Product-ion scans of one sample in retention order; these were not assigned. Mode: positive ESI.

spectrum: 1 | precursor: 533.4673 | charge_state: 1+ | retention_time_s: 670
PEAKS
144.912 -- 221
168.973 -- 36
226.107 -- 38
226.961 -- 59
248.850 -- 275
347.199 -- 79
355.224 -- 19
363.125 -- 44
364.059 -- 69
412.383 -- 35
414.944 -- 127
430.984 -- 113
443.790 -- 159
444.473 -- 98
448.290 -- 811
449.140 -- 279
469.994 -- 56
473.303 -- 118
474.397 -- 90
475.313 -- 999
489.993 -- 67
491.384 -- 169
492.376 -- 25
497.099 -- 115
515.450 -- 476
516.441 -- 141
524.865 -- 93
//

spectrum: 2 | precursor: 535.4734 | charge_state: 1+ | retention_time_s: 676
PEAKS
228.870 -- 179
281.059 -- 326
351.320 -- 118
365.052 -- 121
371.164 -- 441
398.481 -- 111
405.293 -- 134
408.106 -- 259
450.219 -- 216
451.259 -- 325
453.002 -- 513
453.883 -- 147
454.524 -- 129
462.367 -- 103
464.474 -- 115
475.256 -- 999
476.218 -- 210
477.140 -- 550
478.132 -- 277
479.285 -- 171
491.512 -- 241
499.361 -- 243
503.252 -- 686
517.328 -- 665
518.523 -- 509
519.204 -- 688
526.240 -- 278
526.958 -- 199
//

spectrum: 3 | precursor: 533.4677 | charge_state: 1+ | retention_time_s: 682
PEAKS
277.087 -- 113
293.222 -- 108
362.086 -- 148
371.131 -- 89
372.340 -- 124
404.782 -- 102
413.259 -- 301
448.015 -- 267
449.083 -- 405
450.212 -- 97
451.431 -- 248
456.952 -- 163
472.319 -- 499
473.090 -- 255
473.811 -- 91
475.173 -- 414
476.319 -- 197
486.029 -- 101
489.110 -- 92
490.202 -- 151
491.154 -- 192
493.419 -- 106
513.193 -- 143
515.430 -- 476
516.505 -- 329
524.742 -- 88
525.439 -- 143
533.472 -- 999
//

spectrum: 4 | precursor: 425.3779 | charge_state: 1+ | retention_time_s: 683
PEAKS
109.056 -- 59
127.146 -- 56
149.080 -- 51
177.135 -- 110
187.132 -- 100
189.127 -- 77
191.152 -- 104
195.131 -- 60
201.128 -- 62
203.133 -- 74
215.185 -- 70
217.196 -- 188
229.151 -- 94
231.150 -- 177
257.201 -- 95
259.230 -- 56
271.289 -- 47
283.223 -- 64
285.233 -- 155
301.307 -- 57
315.275 -- 59
329.285 -- 68
339.325 -- 92
343.230 -- 69
355.302 -- 52
369.284 -- 51
383.404 -- 63
407.359 -- 999
//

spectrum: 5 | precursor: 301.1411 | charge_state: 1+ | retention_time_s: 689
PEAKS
107.106 -- 68
112.971 -- 64
114.872 -- 72
128.965 -- 42
134.919 -- 79
149.114 -- 91
161.108 -- 86
171.054 -- 131
177.000 -- 138
185.207 -- 71
189.161 -- 274
216.175 -- 77
219.058 -- 95
227.251 -- 81
237.018 -- 58
240.253 -- 574
241.143 -- 207
241.954 -- 105
243.004 -- 336
244.088 -- 202
245.111 -- 162
255.211 -- 418
260.125 -- 138
273.313 -- 190
282.168 -- 83
283.172 -- 999
284.208 -- 69
291.701 -- 357
//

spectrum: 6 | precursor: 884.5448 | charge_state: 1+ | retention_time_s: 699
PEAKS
424.506 -- 405
442.397 -- 202
509.409 -- 202
556.425 -- 227
598.518 -- 226
599.559 -- 345
618.601 -- 213
737.618 -- 218
738.672 -- 229
797.616 -- 264
798.986 -- 440
800.094 -- 325
802.406 -- 606
803.503 -- 469
811.556 -- 244
821.767 -- 253
822.386 -- 300
824.623 -- 610
825.682 -- 226
826.481 -- 507
827.165 -- 279
827.956 -- 206
828.642 -- 239
841.028 -- 384
849.545 -- 328
853.780 -- 212
854.963 -- 323
866.545 -- 999
//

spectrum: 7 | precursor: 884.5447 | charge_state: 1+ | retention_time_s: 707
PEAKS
227.239 -- 277
287.012 -- 239
526.446 -- 133
558.588 -- 345
601.284 -- 185
606.966 -- 138
621.491 -- 999
746.732 -- 201
779.135 -- 131
799.422 -- 431
800.346 -- 486
802.368 -- 262
803.284 -- 212
808.526 -- 130
811.438 -- 174
822.088 -- 224
824.295 -- 214
825.351 -- 529
826.405 -- 390
827.313 -- 378
840.389 -- 181
841.237 -- 284
852.405 -- 197
855.169 -- 214
859.153 -- 201
866.178 -- 243
866.825 -- 170
875.785 -- 134
//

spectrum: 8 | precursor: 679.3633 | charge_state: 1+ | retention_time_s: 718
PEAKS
292.313 -- 76
315.252 -- 87
325.136 -- 57
336.226 -- 71
416.277 -- 143
424.704 -- 51
427.268 -- 75
451.464 -- 46
467.120 -- 72
508.870 -- 46
511.537 -- 52
559.297 -- 46
581.020 -- 52
593.979 -- 80
594.809 -- 178
595.843 -- 108
597.191 -- 290
598.043 -- 96
603.097 -- 87
611.295 -- 57
617.557 -- 187
618.975 -- 238
621.130 -- 370
633.309 -- 59
635.972 -- 112
661.249 -- 479
662.488 -- 999
677.058 -- 48
//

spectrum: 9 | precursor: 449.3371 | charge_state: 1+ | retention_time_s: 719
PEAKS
128.958 -- 82
132.983 -- 78
143.112 -- 105
193.104 -- 167
239.178 -- 150
242.998 -- 143
278.172 -- 109
279.187 -- 92
289.153 -- 82
290.238 -- 183
291.172 -- 132
295.237 -- 88
308.288 -- 107
324.953 -- 163
325.810 -- 87
344.413 -- 121
346.057 -- 119
366.794 -- 507
389.275 -- 462
390.374 -- 300
391.144 -- 209
393.306 -- 135
394.210 -- 136
405.964 -- 148
414.019 -- 209
423.266 -- 82
431.225 -- 999
432.814 -- 172
//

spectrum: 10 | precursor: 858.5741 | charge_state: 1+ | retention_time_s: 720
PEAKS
238.083 -- 109
504.258 -- 230
598.726 -- 253
630.669 -- 118
643.394 -- 999
653.261 -- 117
673.479 -- 184
677.575 -- 119
717.685 -- 250
766.277 -- 136
772.105 -- 109
773.403 -- 165
774.426 -- 225
777.088 -- 289
784.521 -- 109
790.965 -- 120
796.258 -- 322
798.204 -- 565
799.272 -- 427
800.206 -- 357
801.355 -- 250
814.426 -- 232
815.415 -- 150
824.030 -- 115
833.385 -- 150
834.846 -- 127
840.603 -- 560
841.528 -- 209
//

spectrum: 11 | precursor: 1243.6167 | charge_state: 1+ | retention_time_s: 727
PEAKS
433.152 -- 14
509.263 -- 24
510.281 -- 28
565.683 -- 20
566.411 -- 12
621.303 -- 581
622.296 -- 999
623.299 -- 589
624.147 -- 13
//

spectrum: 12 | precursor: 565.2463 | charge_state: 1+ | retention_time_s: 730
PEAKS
159.076 -- 11
215.120 -- 37
241.217 -- 41
243.199 -- 19
271.240 -- 107
279.079 -- 55
335.178 -- 180
377.144 -- 11
453.224 -- 64
509.200 -- 999
//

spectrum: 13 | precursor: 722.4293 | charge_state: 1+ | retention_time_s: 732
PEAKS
184.223 -- 398
314.898 -- 138
342.752 -- 82
370.264 -- 137
444.843 -- 124
505.545 -- 94
535.424 -- 119
619.105 -- 85
621.284 -- 999
622.725 -- 163
634.267 -- 122
634.967 -- 135
636.993 -- 266
639.108 -- 95
640.134 -- 167
641.154 -- 165
659.117 -- 230
661.311 -- 153
662.176 -- 370
663.493 -- 138
665.277 -- 166
666.314 -- 142
676.590 -- 173
677.992 -- 162
686.147 -- 117
699.307 -- 110
702.323 -- 92
705.380 -- 635
//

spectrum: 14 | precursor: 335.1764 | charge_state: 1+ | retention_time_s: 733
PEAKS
91.052 -- 10
159.114 -- 25
193.173 -- 13
205.123 -- 42
213.266 -- 48
215.242 -- 48
223.098 -- 152
237.185 -- 14
243.158 -- 498
249.060 -- 30
259.106 -- 12
269.278 -- 19
271.242 -- 397
277.221 -- 88
279.128 -- 999
279.752 -- 23
281.172 -- 99
283.215 -- 25
293.191 -- 14
295.207 -- 26
305.240 -- 16
317.250 -- 21
//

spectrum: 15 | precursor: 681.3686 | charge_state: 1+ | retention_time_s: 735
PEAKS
289.072 -- 37
298.674 -- 44
372.716 -- 105
427.759 -- 51
447.332 -- 30
500.533 -- 107
505.288 -- 91
518.245 -- 33
523.036 -- 45
538.513 -- 242
553.524 -- 135
566.515 -- 100
579.019 -- 58
593.617 -- 62
596.151 -- 153
599.007 -- 41
600.198 -- 131
619.193 -- 39
621.316 -- 268
622.373 -- 999
625.191 -- 93
625.873 -- 65
636.421 -- 182
638.335 -- 37
639.406 -- 286
660.179 -- 62
663.774 -- 105
673.309 -- 277
//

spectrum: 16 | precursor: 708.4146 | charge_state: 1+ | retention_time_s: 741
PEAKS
184.049 -- 198
243.065 -- 51
357.176 -- 46
477.783 -- 53
502.338 -- 54
538.303 -- 116
544.500 -- 53
551.885 -- 92
567.292 -- 71
576.328 -- 48
585.584 -- 53
621.353 -- 999
623.105 -- 496
623.855 -- 50
626.162 -- 127
626.975 -- 290
640.121 -- 74
645.753 -- 64
648.226 -- 113
649.299 -- 48
650.398 -- 91
651.134 -- 68
665.009 -- 136
677.594 -- 48
689.816 -- 128
690.727 -- 131
691.513 -- 97
699.997 -- 95
//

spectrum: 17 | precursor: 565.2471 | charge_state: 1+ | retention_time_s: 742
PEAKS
159.087 -- 15
215.216 -- 41
223.059 -- 12
241.185 -- 41
243.187 -- 12
271.194 -- 110
279.126 -- 64
335.159 -- 196
377.139 -- 15
453.183 -- 98
483.301 -- 16
505.053 -- 23
506.989 -- 21
509.141 -- 999
546.778 -- 19
547.677 -- 21
548.414 -- 11
//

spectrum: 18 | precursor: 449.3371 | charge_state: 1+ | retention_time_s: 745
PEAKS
129.147 -- 98
141.081 -- 282
221.203 -- 73
237.189 -- 66
243.156 -- 88
285.048 -- 189
290.218 -- 76
309.213 -- 158
331.038 -- 138
335.356 -- 107
351.344 -- 129
364.068 -- 250
365.033 -- 227
366.999 -- 300
367.994 -- 78
375.392 -- 96
378.248 -- 75
385.219 -- 79
389.102 -- 150
391.183 -- 526
392.156 -- 143
405.318 -- 192
407.181 -- 96
408.143 -- 66
413.447 -- 131
430.523 -- 194
431.466 -- 999
440.919 -- 78
//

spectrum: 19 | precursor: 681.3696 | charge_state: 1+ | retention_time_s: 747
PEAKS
262.294 -- 999
263.251 -- 196
347.209 -- 43
426.365 -- 49
442.303 -- 50
489.505 -- 44
500.410 -- 965
501.523 -- 668
502.663 -- 149
503.655 -- 126
507.160 -- 60
518.513 -- 472
519.548 -- 309
531.730 -- 70
541.147 -- 46
596.096 -- 124
597.041 -- 205
599.143 -- 130
616.910 -- 42
621.175 -- 202
622.398 -- 421
623.334 -- 191
625.636 -- 56
637.950 -- 51
639.886 -- 60
663.167 -- 153
664.040 -- 43
673.220 -- 193
//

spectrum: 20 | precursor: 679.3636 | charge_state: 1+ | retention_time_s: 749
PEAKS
177.176 -- 33
184.167 -- 92
185.039 -- 254
209.073 -- 47
255.227 -- 48
282.099 -- 62
294.310 -- 39
345.248 -- 104
425.278 -- 77
461.261 -- 44
511.289 -- 71
535.440 -- 41
536.506 -- 57
543.433 -- 115
577.738 -- 28
594.726 -- 310
597.080 -- 116
611.215 -- 192
618.981 -- 216
621.440 -- 561
623.302 -- 86
635.130 -- 85
643.556 -- 85
653.792 -- 136
656.458 -- 154
661.779 -- 581
662.586 -- 999
670.505 -- 166
//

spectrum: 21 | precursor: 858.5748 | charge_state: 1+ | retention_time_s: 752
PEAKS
456.284 -- 160
479.085 -- 138
503.269 -- 283
504.167 -- 337
521.273 -- 47
534.553 -- 46
544.145 -- 34
673.691 -- 147
695.689 -- 48
717.224 -- 33
720.597 -- 999
733.285 -- 38
741.572 -- 34
743.942 -- 40
756.871 -- 51
758.528 -- 40
771.942 -- 126
773.328 -- 82
776.824 -- 103
777.497 -- 154
783.495 -- 73
798.434 -- 68
799.551 -- 187
800.467 -- 85
802.794 -- 40
813.862 -- 33
815.136 -- 51
840.740 -- 240
//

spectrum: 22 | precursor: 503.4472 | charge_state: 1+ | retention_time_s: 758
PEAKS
128.957 -- 125
133.123 -- 85
264.299 -- 89
281.091 -- 82
283.253 -- 124
343.304 -- 98
367.139 -- 92
369.072 -- 67
375.275 -- 72
377.435 -- 67
387.068 -- 160
398.821 -- 110
418.001 -- 169
419.032 -- 161
420.970 -- 421
428.521 -- 63
436.085 -- 65
445.004 -- 203
446.165 -- 95
447.988 -- 64
458.985 -- 188
459.679 -- 142
461.179 -- 124
467.254 -- 74
485.133 -- 945
486.320 -- 999
494.763 -- 375
495.940 -- 68
//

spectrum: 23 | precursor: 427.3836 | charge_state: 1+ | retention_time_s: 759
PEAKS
177.224 -- 90
187.103 -- 78
188.140 -- 91
189.129 -- 80
190.107 -- 79
191.108 -- 97
192.221 -- 105
202.147 -- 78
204.158 -- 112
215.121 -- 95
216.117 -- 111
217.156 -- 113
218.142 -- 169
229.143 -- 134
230.143 -- 133
231.163 -- 150
232.172 -- 180
233.153 -- 117
257.197 -- 110
258.178 -- 152
259.162 -- 91
284.223 -- 84
285.183 -- 118
286.213 -- 152
287.207 -- 139
370.351 -- 85
408.349 -- 448
409.326 -- 999
//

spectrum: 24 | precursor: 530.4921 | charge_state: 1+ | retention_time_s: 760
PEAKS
228.164 -- 175
231.216 -- 243
252.176 -- 130
257.197 -- 196
264.184 -- 135
271.258 -- 186
305.250 -- 185
321.077 -- 198
323.264 -- 229
343.194 -- 163
400.438 -- 443
419.168 -- 137
425.430 -- 999
430.101 -- 200
437.892 -- 163
445.055 -- 789
445.994 -- 146
447.954 -- 320
448.882 -- 462
455.183 -- 194
470.153 -- 394
471.105 -- 843
472.276 -- 669
473.075 -- 462
485.835 -- 162
487.307 -- 451
512.438 -- 290
513.193 -- 444
//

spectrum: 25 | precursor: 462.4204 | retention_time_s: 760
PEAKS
123.113 -- 67
129.137 -- 69
150.121 -- 76
177.188 -- 63
190.167 -- 93
191.241 -- 119
204.209 -- 63
232.292 -- 60
259.242 -- 71
286.337 -- 60
289.319 -- 67
337.258 -- 84
378.073 -- 132
380.201 -- 70
381.101 -- 104
402.104 -- 73
405.066 -- 168
409.455 -- 149
416.680 -- 92
418.103 -- 69
419.193 -- 81
425.521 -- 67
427.453 -- 813
436.982 -- 80
444.360 -- 999
445.305 -- 932
446.112 -- 61
456.294 -- 102
//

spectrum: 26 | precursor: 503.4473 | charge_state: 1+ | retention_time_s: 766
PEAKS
128.953 -- 114
215.025 -- 81
281.060 -- 309
282.040 -- 122
287.114 -- 87
341.274 -- 155
343.167 -- 155
347.173 -- 229
355.127 -- 111
359.241 -- 118
385.177 -- 147
387.763 -- 90
401.030 -- 115
414.944 -- 201
418.008 -- 187
419.084 -- 228
420.969 -- 218
421.915 -- 111
423.027 -- 127
439.059 -- 94
443.037 -- 174
458.991 -- 429
467.360 -- 91
484.829 -- 107
485.566 -- 646
486.332 -- 999
494.653 -- 324
495.332 -- 384
//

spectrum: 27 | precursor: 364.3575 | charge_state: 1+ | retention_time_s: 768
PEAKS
100.088 -- 764
109.113 -- 39
111.088 -- 38
121.109 -- 39
135.095 -- 58
149.111 -- 40
163.168 -- 36
168.150 -- 62
177.226 -- 38
182.158 -- 113
196.120 -- 162
210.126 -- 143
224.229 -- 97
238.245 -- 114
247.228 -- 346
248.134 -- 31
252.262 -- 86
265.300 -- 221
266.272 -- 124
280.180 -- 144
282.209 -- 999
283.085 -- 63
290.276 -- 27
294.266 -- 143
308.354 -- 121
322.298 -- 45
346.249 -- 50
//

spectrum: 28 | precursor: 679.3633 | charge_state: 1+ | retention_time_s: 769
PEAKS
184.206 -- 75
397.264 -- 65
411.297 -- 58
415.209 -- 54
505.550 -- 68
509.471 -- 73
536.424 -- 50
554.352 -- 77
563.430 -- 54
594.140 -- 105
596.326 -- 144
597.269 -- 276
598.103 -- 97
603.348 -- 51
609.512 -- 58
610.726 -- 51
618.668 -- 90
619.584 -- 81
620.917 -- 105
621.551 -- 380
622.286 -- 65
623.323 -- 86
635.355 -- 135
643.657 -- 82
656.981 -- 104
660.909 -- 87
661.668 -- 473
662.567 -- 999
//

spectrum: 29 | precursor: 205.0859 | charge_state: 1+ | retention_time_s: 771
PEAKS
101.127 -- 168
164.088 -- 197
164.920 -- 999
178.961 -- 474
205.089 -- 660
//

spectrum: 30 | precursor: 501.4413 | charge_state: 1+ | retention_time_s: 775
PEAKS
94.893 -- 321
99.917 -- 305
111.960 -- 404
124.990 -- 281
128.953 -- 931
144.132 -- 354
217.199 -- 300
222.269 -- 316
238.819 -- 310
300.344 -- 302
343.132 -- 999
455.702 -- 367
//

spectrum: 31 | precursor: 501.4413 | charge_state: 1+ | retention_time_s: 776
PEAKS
253.255 -- 173
334.345 -- 127
343.224 -- 169
344.269 -- 175
347.177 -- 190
348.760 -- 189
368.673 -- 247
375.366 -- 160
384.342 -- 128
414.737 -- 127
416.142 -- 296
417.099 -- 969
419.043 -- 732
419.816 -- 176
427.385 -- 238
433.221 -- 222
440.226 -- 190
441.259 -- 373
442.375 -- 211
443.258 -- 647
444.207 -- 567
445.158 -- 435
452.528 -- 180
457.055 -- 198
458.100 -- 317
475.253 -- 290
483.559 -- 830
484.400 -- 999
//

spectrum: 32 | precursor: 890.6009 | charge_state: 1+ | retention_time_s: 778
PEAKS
129.044 -- 122
149.013 -- 125
202.219 -- 180
218.947 -- 145
439.812 -- 143
465.652 -- 150
487.223 -- 633
505.230 -- 341
509.204 -- 999
510.208 -- 461
527.216 -- 358
838.453 -- 161
//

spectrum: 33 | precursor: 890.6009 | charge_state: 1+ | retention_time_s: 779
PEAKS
385.328 -- 49
485.310 -- 44
486.247 -- 46
487.198 -- 707
488.232 -- 365
489.224 -- 51
505.375 -- 148
506.775 -- 53
509.255 -- 915
510.267 -- 999
511.406 -- 211
527.275 -- 59
528.249 -- 48
562.437 -- 46
581.680 -- 41
628.056 -- 51
681.345 -- 54
766.408 -- 44
803.664 -- 51
805.275 -- 128
806.079 -- 65
808.932 -- 98
816.886 -- 138
831.664 -- 157
836.026 -- 64
872.130 -- 60
872.770 -- 56
873.498 -- 60
//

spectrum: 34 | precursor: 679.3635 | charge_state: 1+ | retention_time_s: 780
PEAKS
184.134 -- 659
185.147 -- 105
265.277 -- 53
267.200 -- 47
335.304 -- 45
373.159 -- 50
455.252 -- 62
503.165 -- 58
512.373 -- 67
521.398 -- 67
536.412 -- 101
572.862 -- 46
581.852 -- 79
593.887 -- 302
595.096 -- 182
597.176 -- 181
597.949 -- 68
607.141 -- 45
611.281 -- 44
618.975 -- 185
619.940 -- 93
621.297 -- 167
622.213 -- 95
623.499 -- 124
635.324 -- 64
661.565 -- 198
662.454 -- 999
671.181 -- 56
//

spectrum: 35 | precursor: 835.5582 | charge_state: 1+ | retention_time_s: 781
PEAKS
163.112 -- 71
179.107 -- 32
184.074 -- 18
219.174 -- 999
235.170 -- 16
252.062 -- 72
262.118 -- 15
280.129 -- 13
294.109 -- 27
308.124 -- 626
336.192 -- 257
364.187 -- 490
//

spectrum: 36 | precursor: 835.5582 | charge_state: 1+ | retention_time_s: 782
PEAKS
203.208 -- 19
219.158 -- 376
252.079 -- 30
308.078 -- 267
336.223 -- 58
364.121 -- 898
470.283 -- 56
523.675 -- 13
524.878 -- 89
526.197 -- 999
526.824 -- 23
576.343 -- 13
579.067 -- 13
580.113 -- 51
581.685 -- 383
582.357 -- 873
632.448 -- 17
686.315 -- 29
687.389 -- 163
688.350 -- 850
741.895 -- 24
743.099 -- 38
744.298 -- 386
753.106 -- 13
775.593 -- 14
799.073 -- 15
800.302 -- 114
818.600 -- 12
//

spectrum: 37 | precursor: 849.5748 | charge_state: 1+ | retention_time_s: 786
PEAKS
101.941 -- 26
159.067 -- 32
162.072 -- 27
170.926 -- 24
184.072 -- 105
219.175 -- 999
219.251 -- 29
252.061 -- 78
286.991 -- 31
304.780 -- 27
308.124 -- 491
336.191 -- 175
364.186 -- 158
370.730 -- 27
550.317 -- 25
755.348 -- 27
756.297 -- 33
//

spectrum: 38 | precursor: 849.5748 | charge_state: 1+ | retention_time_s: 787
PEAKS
219.072 -- 266
308.004 -- 177
363.197 -- 75
364.112 -- 606
470.120 -- 311
525.187 -- 72
526.178 -- 228
576.178 -- 69
579.457 -- 62
581.733 -- 646
582.406 -- 999
688.320 -- 130
720.508 -- 85
743.860 -- 43
744.502 -- 199
764.299 -- 140
765.126 -- 77
767.362 -- 101
772.466 -- 43
775.214 -- 56
789.246 -- 81
790.406 -- 80
791.581 -- 59
798.673 -- 71
799.801 -- 207
800.537 -- 159
831.351 -- 122
832.425 -- 62
//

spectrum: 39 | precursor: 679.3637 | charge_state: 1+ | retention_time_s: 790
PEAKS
184.006 -- 447
185.051 -- 122
315.175 -- 64
399.258 -- 39
494.337 -- 93
513.186 -- 42
535.168 -- 76
536.018 -- 99
539.182 -- 59
540.219 -- 46
555.132 -- 47
564.336 -- 46
582.935 -- 46
594.003 -- 226
594.765 -- 149
597.244 -- 403
598.180 -- 165
610.987 -- 134
619.428 -- 82
620.696 -- 113
621.505 -- 173
635.455 -- 107
636.722 -- 53
639.847 -- 41
642.425 -- 58
644.542 -- 48
661.530 -- 351
662.455 -- 999
//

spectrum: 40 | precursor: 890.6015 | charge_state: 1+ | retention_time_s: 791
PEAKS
283.136 -- 38
387.423 -- 43
407.285 -- 49
485.132 -- 190
486.234 -- 85
487.197 -- 508
488.221 -- 296
489.229 -- 120
505.182 -- 940
507.168 -- 979
509.141 -- 574
510.216 -- 451
511.230 -- 268
512.253 -- 232
569.327 -- 38
631.221 -- 66
803.643 -- 109
805.198 -- 110
806.223 -- 47
808.668 -- 82
823.144 -- 41
828.256 -- 45
830.364 -- 50
832.339 -- 134
846.357 -- 48
847.144 -- 53
872.389 -- 202
873.545 -- 999
//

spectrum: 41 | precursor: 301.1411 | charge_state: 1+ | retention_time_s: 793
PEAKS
130.942 -- 19
133.014 -- 41
165.127 -- 38
167.199 -- 24
171.028 -- 29
189.128 -- 25
190.159 -- 34
199.186 -- 44
201.143 -- 34
204.819 -- 43
213.197 -- 33
217.235 -- 29
219.098 -- 119
222.997 -- 58
228.252 -- 42
230.134 -- 113
238.121 -- 22
243.166 -- 35
244.098 -- 119
245.036 -- 96
253.313 -- 46
259.109 -- 24
266.065 -- 26
271.954 -- 33
273.137 -- 22
283.191 -- 259
284.220 -- 73
301.146 -- 999
//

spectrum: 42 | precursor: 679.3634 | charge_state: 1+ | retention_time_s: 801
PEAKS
184.060 -- 781
185.063 -- 126
186.027 -- 30
310.215 -- 34
337.357 -- 62
395.214 -- 37
444.408 -- 118
481.301 -- 37
525.214 -- 62
535.028 -- 37
538.504 -- 45
545.302 -- 34
594.064 -- 144
594.939 -- 45
597.181 -- 372
598.178 -- 159
619.406 -- 176
621.003 -- 203
622.171 -- 54
623.362 -- 62
626.873 -- 49
632.462 -- 47
634.022 -- 36
634.924 -- 66
635.826 -- 55
654.201 -- 42
661.398 -- 228
662.534 -- 999
//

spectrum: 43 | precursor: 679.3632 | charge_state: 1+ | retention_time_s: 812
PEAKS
184.116 -- 133
185.175 -- 44
339.011 -- 47
362.095 -- 44
496.531 -- 46
503.466 -- 43
523.443 -- 46
547.248 -- 62
561.219 -- 96
563.188 -- 47
566.692 -- 57
574.531 -- 50
589.548 -- 82
594.035 -- 281
594.824 -- 54
597.217 -- 391
598.252 -- 60
616.148 -- 53
618.937 -- 111
620.328 -- 53
621.254 -- 229
621.967 -- 63
634.664 -- 103
635.849 -- 91
636.992 -- 85
644.161 -- 90
661.240 -- 494
662.405 -- 999
//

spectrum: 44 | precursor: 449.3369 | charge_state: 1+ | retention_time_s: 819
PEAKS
99.091 -- 93
133.037 -- 115
220.850 -- 92
290.128 -- 284
291.187 -- 507
306.985 -- 190
308.060 -- 183
309.331 -- 134
313.364 -- 119
333.708 -- 111
351.075 -- 98
352.762 -- 97
363.935 -- 223
365.029 -- 491
367.149 -- 194
368.113 -- 101
369.091 -- 124
371.178 -- 112
389.367 -- 314
391.360 -- 349
391.987 -- 97
393.434 -- 259
405.165 -- 150
425.838 -- 103
431.361 -- 999
432.385 -- 162
433.215 -- 156
440.461 -- 98
//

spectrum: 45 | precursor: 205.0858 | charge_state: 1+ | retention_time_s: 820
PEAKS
92.999 -- 207
97.135 -- 256
162.128 -- 389
164.920 -- 999
178.960 -- 450
179.179 -- 194
205.088 -- 779
//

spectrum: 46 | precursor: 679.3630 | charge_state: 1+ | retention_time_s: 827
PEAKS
184.105 -- 260
187.126 -- 83
341.933 -- 140
373.271 -- 56
382.187 -- 68
407.366 -- 87
495.450 -- 74
499.424 -- 60
536.282 -- 66
581.337 -- 187
594.030 -- 134
595.002 -- 174
596.987 -- 264
598.033 -- 194
609.507 -- 70
612.114 -- 80
616.686 -- 97
618.397 -- 74
619.197 -- 138
620.509 -- 85
621.509 -- 253
622.302 -- 126
635.486 -- 73
649.227 -- 96
659.832 -- 111
660.667 -- 155
661.441 -- 311
662.508 -- 999
//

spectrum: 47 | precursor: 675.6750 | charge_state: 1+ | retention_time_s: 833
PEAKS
184.073 -- 999
185.077 -- 279
186.077 -- 137
195.003 -- 683
241.114 -- 26
244.952 -- 32
273.056 -- 25
311.291 -- 24
338.343 -- 35
369.968 -- 28
437.229 -- 26
481.461 -- 182
522.929 -- 25
640.137 -- 25
//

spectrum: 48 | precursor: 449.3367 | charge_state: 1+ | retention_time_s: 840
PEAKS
129.010 -- 79
141.156 -- 322
142.140 -- 261
259.257 -- 140
289.232 -- 75
290.209 -- 167
291.204 -- 168
309.081 -- 225
313.370 -- 137
338.110 -- 82
346.241 -- 123
361.325 -- 99
363.978 -- 184
365.112 -- 202
367.014 -- 143
367.918 -- 81
387.206 -- 90
388.867 -- 143
390.155 -- 290
391.899 -- 192
393.042 -- 83
403.217 -- 103
408.448 -- 87
418.041 -- 77
421.655 -- 116
431.348 -- 999
433.058 -- 189
440.768 -- 275
//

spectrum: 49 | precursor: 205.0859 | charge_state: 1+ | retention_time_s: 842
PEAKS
98.904 -- 286
110.083 -- 332
115.936 -- 281
164.921 -- 866
178.960 -- 679
205.089 -- 999
//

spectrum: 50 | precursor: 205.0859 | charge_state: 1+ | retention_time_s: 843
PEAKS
134.965 -- 43
145.104 -- 20
147.047 -- 183
149.008 -- 999
159.089 -- 20
177.015 -- 38
187.079 -- 164
200.034 -- 51
//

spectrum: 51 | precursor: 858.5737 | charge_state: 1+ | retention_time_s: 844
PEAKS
418.998 -- 60
422.255 -- 73
479.261 -- 84
544.474 -- 115
572.714 -- 77
606.347 -- 82
617.014 -- 55
640.576 -- 50
673.560 -- 999
696.347 -- 52
738.477 -- 80
739.600 -- 73
757.396 -- 84
760.379 -- 73
771.632 -- 110
773.446 -- 266
774.275 -- 213
776.195 -- 283
777.421 -- 114
784.628 -- 94
798.054 -- 261
798.716 -- 156
799.683 -- 150
800.761 -- 186
815.141 -- 99
822.584 -- 59
838.387 -- 53
840.356 -- 236
//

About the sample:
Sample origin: Homo sapiens
Mass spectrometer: LTQ Orbitrap Velos
Time: 48 h post infection
Material: cultured cells (lipid extract)
Method: positive ion mode lipidomics, LC-MS/MS
Strain: Huh7 cell line
Treatment: Zika virus infection
Study: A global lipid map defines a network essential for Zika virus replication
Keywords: lipidomics, Zika virus
